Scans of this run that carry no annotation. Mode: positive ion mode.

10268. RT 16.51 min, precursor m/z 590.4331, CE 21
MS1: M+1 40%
#MZ	RA
590.4317	249
293.9524	136
152.1126	122
109.0809	119
102.1277	999

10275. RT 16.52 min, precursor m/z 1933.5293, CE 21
#MZ	RA
1421.3842	999
662.7104	902
497.3774	916
486.8319	835
407.9876	863
390.9851	817
224.5724	818
208.2506	955
161.9581	798

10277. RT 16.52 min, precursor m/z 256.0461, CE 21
#MZ	RA
256.0461	999
194.0093	686
125.1072	96

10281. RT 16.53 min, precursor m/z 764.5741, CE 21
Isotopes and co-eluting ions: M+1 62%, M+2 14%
#MZ	RA
764.5740	364
663.4548	13
607.3909	13
102.1277	999

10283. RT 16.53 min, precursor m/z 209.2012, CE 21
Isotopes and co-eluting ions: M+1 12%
#MZ	RA
209.2011	999
167.0340	5
149.0234	38

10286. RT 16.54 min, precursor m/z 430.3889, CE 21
#MZ	RA
430.3857	81
311.2946	54
260.8447	37
226.0864	41
184.9161	39
158.9639	999
155.0155	46
97.9274	44
64.9774	75
60.0808	105

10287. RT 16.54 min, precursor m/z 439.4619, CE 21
#MZ	RA
227.1164	943
176.1004	902
94.0715	985
90.0555	999

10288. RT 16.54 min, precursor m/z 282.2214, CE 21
#MZ	RA
282.2218	999
167.8832	43
117.0816	48
102.1403	39

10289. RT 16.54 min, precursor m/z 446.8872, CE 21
#MZ	RA
446.8859	402
299.9361	419
273.1319	390
193.2282	392
174.9380	921
167.0885	501
149.0232	999
69.0512	405
64.9774	423
50.0285	506

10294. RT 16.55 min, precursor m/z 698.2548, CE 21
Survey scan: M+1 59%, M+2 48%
#MZ	RA
698.2541	999
513.1414	222
511.4088	219
494.3893	194
295.1030	430
239.0944	255
225.0437	243
221.0850	352
125.0079	192
102.1277	196

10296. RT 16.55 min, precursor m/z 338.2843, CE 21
#MZ	RA
338.2860	999
321.3149	116
303.3049	58
256.2635	857
97.1011	56

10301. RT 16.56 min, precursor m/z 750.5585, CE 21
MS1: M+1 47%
#MZ	RA
750.5583	632
663.4530	13
607.3912	12
551.3290	10
88.1120	999

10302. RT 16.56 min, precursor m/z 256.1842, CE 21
#MZ	RA
256.1840	999
194.0092	46
157.0792	5
125.1070	6

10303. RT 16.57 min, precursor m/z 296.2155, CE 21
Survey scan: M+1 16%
#MZ	RA
296.2155	999
207.1855	479
197.1108	6
125.1073	218

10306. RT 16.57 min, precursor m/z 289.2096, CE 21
#MZ	RA
88.1121	999
85.8664	137
75.9896	159

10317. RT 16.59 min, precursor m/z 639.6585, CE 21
#MZ	RA
639.6599	345
566.5704	186
540.9447	151
538.5383	173
465.8600	139
300.1844	148
272.2614	135
108.0520	176
103.1312	268
102.1277	999

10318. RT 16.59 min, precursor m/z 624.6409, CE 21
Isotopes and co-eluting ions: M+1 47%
#MZ	RA
547.2200	186
513.2582	353
339.9402	183
269.2812	176
228.2476	186
88.1121	999
88.0006	171
83.9795	194

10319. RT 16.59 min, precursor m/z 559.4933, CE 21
#MZ	RA
524.0916	481
476.4008	597
428.1491	530
177.8443	515
170.1543	999
61.0899	525

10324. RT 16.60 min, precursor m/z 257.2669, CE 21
#MZ	RA
257.2668	999
199.0164	9
196.0048	13
195.0125	21
94.0588	8
83.0919	7

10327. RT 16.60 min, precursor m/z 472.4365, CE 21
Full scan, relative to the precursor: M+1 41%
#MZ	RA
199.9223	433
192.6458	454
112.8897	427
102.1277	999
60.5614	405
59.1350	437
53.6333	426

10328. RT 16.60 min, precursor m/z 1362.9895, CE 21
#MZ	RA
702.1628	910
386.2859	999
244.9547	856
203.2618	853
152.9277	811

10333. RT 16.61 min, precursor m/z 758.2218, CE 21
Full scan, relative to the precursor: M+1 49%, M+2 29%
#MZ	RA
758.2216	999
503.1072	116
429.0889	97
415.0354	134
359.0287	115
355.0703	67
299.0619	270
281.0512	111
239.0950	61
221.0846	71

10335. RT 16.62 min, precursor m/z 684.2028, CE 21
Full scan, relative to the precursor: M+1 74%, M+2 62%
#MZ	RA
684.2020	999
465.2473	51
429.0881	367
400.9846	51
359.0282	295
355.0704	245
341.0177	88
239.0942	50
221.0848	76
73.0468	53

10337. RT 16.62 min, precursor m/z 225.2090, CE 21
#MZ	RA
126.1274	68
102.1277	999
100.1120	725
88.1120	240

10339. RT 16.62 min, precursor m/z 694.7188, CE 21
#MZ	RA
421.2469	181
262.0757	143
242.0755	204
202.0899	346
130.9811	158
102.1276	999

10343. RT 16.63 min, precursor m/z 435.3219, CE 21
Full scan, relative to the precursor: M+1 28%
#MZ	RA
435.3253	999
395.8470	221
332.2101	200
127.8689	217
55.9655	224

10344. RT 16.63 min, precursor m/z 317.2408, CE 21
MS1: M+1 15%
#MZ	RA
285.9602	81
282.2608	90
165.1935	76
122.0980	81
102.1278	999
65.9705	78
53.0271	86

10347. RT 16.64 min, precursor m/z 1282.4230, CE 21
#MZ	RA
1144.1425	999
748.8276	978
743.1501	991
740.2938	953
627.6134	969
533.0648	916
332.7814	899

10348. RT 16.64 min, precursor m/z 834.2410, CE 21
#MZ	RA
834.2387	999
610.2786	78
492.3528	89
401.2424	88
357.0677	160
355.0704	269
299.0631	123
174.0366	75
172.1697	219

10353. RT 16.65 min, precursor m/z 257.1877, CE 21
#MZ	RA
257.1876	999
196.0055	11
195.0131	42
194.0102	12
62.0649	10

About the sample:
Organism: Homo sapiens; human cytomegalovirus
MS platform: Thermo Orbitrap Exploris 240
Time: 72 hours post infection
Treatment: HCMV infection with vehicle (water)
Method: positive mode, reversed phase C18
Material: cultured primary fibroblast cells
Strain: primary human foreskin fibroblasts (HFF)
Run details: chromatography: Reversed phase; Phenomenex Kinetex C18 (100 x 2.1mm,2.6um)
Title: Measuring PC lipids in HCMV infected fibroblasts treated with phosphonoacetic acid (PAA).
